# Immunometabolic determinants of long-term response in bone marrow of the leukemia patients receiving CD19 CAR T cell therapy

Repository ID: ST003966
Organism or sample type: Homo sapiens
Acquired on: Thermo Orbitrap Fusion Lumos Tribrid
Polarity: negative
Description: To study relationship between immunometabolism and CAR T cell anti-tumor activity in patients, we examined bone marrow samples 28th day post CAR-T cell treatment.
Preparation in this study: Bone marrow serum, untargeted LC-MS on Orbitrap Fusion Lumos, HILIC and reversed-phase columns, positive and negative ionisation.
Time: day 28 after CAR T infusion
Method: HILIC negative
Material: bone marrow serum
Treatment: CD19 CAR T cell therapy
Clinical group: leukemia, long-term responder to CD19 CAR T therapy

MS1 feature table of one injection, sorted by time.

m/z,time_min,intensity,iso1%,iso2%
381.009,11.14,2.1e5,-,-
112.988,11.16,2.0e5,-,-
101.024,11.18,2.6e5,-,-
121.029,11.23,2.6e5,-,-
115.040,11.24,1.9e5,-,-
184.887,11.27,8.0e4,-,-
87.009,11.28,1.8e5,-,-
103.040,11.29,3.0e5,-,-
124.040,11.29,1.4e5,-,-
192.959,11.30,1.1e5,-,-
87.009,11.34,1.8e5,-,-
129.056,11.35,2.5e5,-,-
115.040,11.36,1.8e5,-,-
96.970,11.39,1.6e5,-,-
87.009,11.39,1.6e5,-,-
129.056,11.48,2.5e5,-,-
141.022,11.53,8.8e4,-,-
115.040,11.59,2.0e5,-,-
122.025,11.60,9.1e4,-,-
208.931,11.61,1.1e5,-,-
141.020,11.61,8.4e4,-,-
121.029,11.65,2.8e5,-,-
87.009,11.65,1.9e5,-,-
119.035,11.66,2.1e5,-,-
121.029,11.70,2.7e5,-,-
101.024,11.70,2.5e5,-,-
248.960,11.75,1.3e5,-,-
171.103,11.77,3.6e5,-,-
115.040,11.77,2.1e5,-,-
143.071,11.81,1.0e5,-,-
160.842,11.82,9.7e4,-,-
162.839,11.82,9.5e4,-,-
194.989,11.90,1.8e5,-,-
185.118,11.97,9.3e4,-,-
96.970,11.99,2.1e5,-,-
134.865,12.00,7.8e4,-,-
132.868,12.04,1.1e5,-,-
305.023,12.07,1.4e5,-,-
151.071,12.07,9.5e4,-,-
223.020,12.08,1.3e5,-,-
87.009,12.11,2.0e5,-,-
171.028,12.14,1.4e5,-,-
295.005,12.17,8.0e4,-,-
127.001,12.20,9.8e4,-,-
299.030,12.24,9.9e4,-,-
73.029,12.30,8.1e5,-,-
96.976,12.34,8.1e4,-,-
116.928,12.36,1.0e6,-,-
116.929,12.38,9.9e5,-,-
73.029,12.57,8.0e5,-,-
286.951,12.57,9.4e4,-,-
73.030,12.78,8.0e5,-,-
73.030,12.93,7.9e5,-,-
250.982,13.02,1.0e5,-,-
336.910,13.07,1.3e5,-,-
209.934,13.37,8.0e4,-,-
194.906,13.38,6.2e5,-,-
286.912,13.38,3.2e5,-,-
210.932,13.38,2.9e5,-,-
227.202,13.38,2.1e5,-,-
272.883,13.38,1.3e5,-,-
288.909,13.38,1.3e5,-,-
195.906,13.38,9.5e4,-,-
314.874,13.40,1.3e5,-,-
208.935,13.47,7.4e5,-,-
292.892,13.58,8.9e5,-,-
294.888,13.58,1.1e5,-,-
370.869,13.59,1.2e5,34,-
310.902,13.66,3.8e5,-,-
374.895,13.66,2.4e5,-,-
334.939,13.66,2.4e5,-,-
434.862,13.66,1.2e5,-,-
311.902,13.75,8.1e4,-,-
113.994,14.20,7.7e4,-,-
316.982,14.25,8.1e4,-,-
113.994,14.28,9.9e4,-,-
102.010,14.35,9.6e4,-,-
113.994,14.37,1.3e5,-,-
113.994,14.43,1.6e5,-,-
144.045,14.73,5.6e5,-,-
129.056,14.78,3.0e5,-,-
73.030,14.83,8.5e5,-,-
113.989,14.85,1.9e5,-,-
136.991,14.86,8.3e4,-,-
121.029,14.88,6.2e5,-,-
94.981,14.91,3.5e5,-,-
233.155,14.91,1.9e5,-,-
339.200,14.92,8.9e5,-,-
297.153,14.92,8.0e5,-,-
284.268,14.93,7.4e5,-,-
113.994,14.93,2.8e5,-,-
179.038,14.95,3.9e5,-,-
182.989,14.95,2.3e5,-,-
73.029,14.96,9.3e5,-,-
155.002,14.96,8.6e5,-,-
119.017,14.97,1.1e6,-,-
158.939,14.97,8.5e5,-,-
163.076,14.97,2.8e5,-,-
